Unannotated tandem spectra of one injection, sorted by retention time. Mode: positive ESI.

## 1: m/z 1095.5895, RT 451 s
119.082	0.043,
129.073	0.048,
309.277	0.152,
325.199	0.048,
349.307	0.053,
418.755	0.046,
439.333	0.128,
559.290	1.000,
559.360	0.076,
560.289	0.202,
561.289	0.126,
577.280	0.048,
687.440	0.044,
923.419	0.046,
1092.762	0.098,
1093.769	0.101,
1093.989	0.044,
1095.591	0.371

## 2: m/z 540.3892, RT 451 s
96.093	0.027,
171.135	0.033,
195.176	0.028,
209.189	0.028,
228.132	0.026,
233.222	0.040,
251.236	0.152,
252.240	0.056,
269.246	0.126,
270.250	0.041,
309.271	0.033,
457.350	1.000,
458.352	0.527,
459.352	0.133,
460.368	0.028,
538.343	0.055,
538.836	0.060,
540.390	0.114

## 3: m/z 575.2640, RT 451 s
207.172	0.068,
239.164	0.080,
245.136	0.062,
265.143	0.062,
283.179	0.062,
307.192	0.161,
308.203	0.078,
317.167	0.089,
325.203	0.232,
326.206	0.070,
479.393	0.319,
480.392	0.111,
493.280	0.074,
496.422	0.399,
497.426	0.142,
573.211	0.066,
573.265	0.082,
575.261	1.000

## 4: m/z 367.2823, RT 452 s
136.072	0.021,
199.025	0.033,
202.171	0.021,
215.048	0.023,
227.070	0.021,
229.052	0.024,
235.165	0.027,
240.060	0.022,
241.073	0.023,
241.198	0.021,
243.094	0.037,
324.255	0.032,
329.310	0.021,
335.291	0.021,
350.300	0.021,
365.136	1.000,
365.256	0.039,
367.283	0.897

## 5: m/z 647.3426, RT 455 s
142.938	0.026,
151.034	0.008,
195.057	0.009,
237.070	0.010,
239.086	0.040,
265.102	0.024,
283.111	0.012,
287.149	0.012,
303.228	0.008,
309.129	0.020,
347.253	0.010,
391.280	0.007,
483.360	0.011,
527.391	0.122,
528.394	0.034,
543.387	0.014,
567.384	0.016,
647.341	1.000

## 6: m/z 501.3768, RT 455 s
93.067	0.045,
114.141	0.047,
149.133	0.041,
189.164	0.051,
209.117	0.043,
212.141	0.047,
227.124	0.043,
231.118	0.045,
313.277	0.041,
337.110	0.047,
337.260	0.045,
413.268	0.043,
437.137	0.047,
470.343	0.043,
481.940	0.043,
499.299	0.139,
499.379	0.045,
501.375	1.000

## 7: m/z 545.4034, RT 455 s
109.029	0.048,
145.099	0.044,
156.066	0.048,
167.008	0.056,
199.079	0.050,
213.162	0.048,
215.185	0.050,
217.152	0.046,
223.102	0.046,
297.279	0.079,
313.278	0.056,
467.348	0.046,
491.420	0.050,
508.402	0.048,
520.403	0.048,
525.445	0.058,
543.280	0.065,
545.402	1.000

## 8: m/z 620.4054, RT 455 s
94.073	0.023,
137.092	0.023,
221.135	0.029,
224.158	0.025,
265.169	0.030,
285.278	0.024,
318.202	0.025,
327.197	0.055,
330.231	0.024,
523.420	0.367,
524.420	0.161,
525.424	0.042,
540.446	1.000,
541.451	0.367,
542.451	0.122,
543.461	0.032,
545.402	0.388,
587.434	0.031

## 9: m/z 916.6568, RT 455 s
229.921	0.093,
256.965	0.135,
299.928	0.114,
309.278	0.748,
310.278	0.233,
321.931	0.119,
341.934	0.107,
433.940	0.158,
454.921	0.121,
543.963	0.142,
545.962	0.098,
565.964	0.263,
566.943	0.105,
657.971	0.126,
677.978	0.371,
789.991	0.392,
899.620	0.100,
916.655	1.000

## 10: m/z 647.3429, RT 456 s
142.938	0.034,
195.061	0.013,
221.077	0.010,
237.072	0.011,
239.085	0.016,
243.121	0.009,
250.227	0.008,
265.102	0.015,
283.116	0.015,
287.147	0.011,
347.253	0.014,
479.326	0.008,
527.389	0.131,
528.396	0.044,
543.385	0.013,
544.384	0.008,
567.381	0.012,
647.341	1.000

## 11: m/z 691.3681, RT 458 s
142.938	0.033,
195.061	0.017,
239.087	0.041,
265.103	0.020,
283.111	0.028,
527.392	0.022,
528.386	0.016,
571.419	0.227,
572.424	0.089,
573.421	0.020,
587.410	0.026,
589.428	0.024,
590.429	0.046,
591.437	0.044,
611.473	0.027,
612.470	0.022,
613.482	0.017,
691.366	1.000

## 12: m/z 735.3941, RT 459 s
142.940	0.010,
151.035	0.010,
195.061	0.012,
239.085	0.014,
283.112	0.012,
309.278	0.011,
353.154	0.011,
571.414	0.021,
615.443	0.249,
616.446	0.133,
617.445	0.016,
631.438	0.010,
633.455	0.037,
634.456	0.056,
635.462	0.052,
655.491	0.038,
656.502	0.013,
735.394	1.000

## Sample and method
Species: Homo sapiens
MS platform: maXis
Material: skin swab
Project: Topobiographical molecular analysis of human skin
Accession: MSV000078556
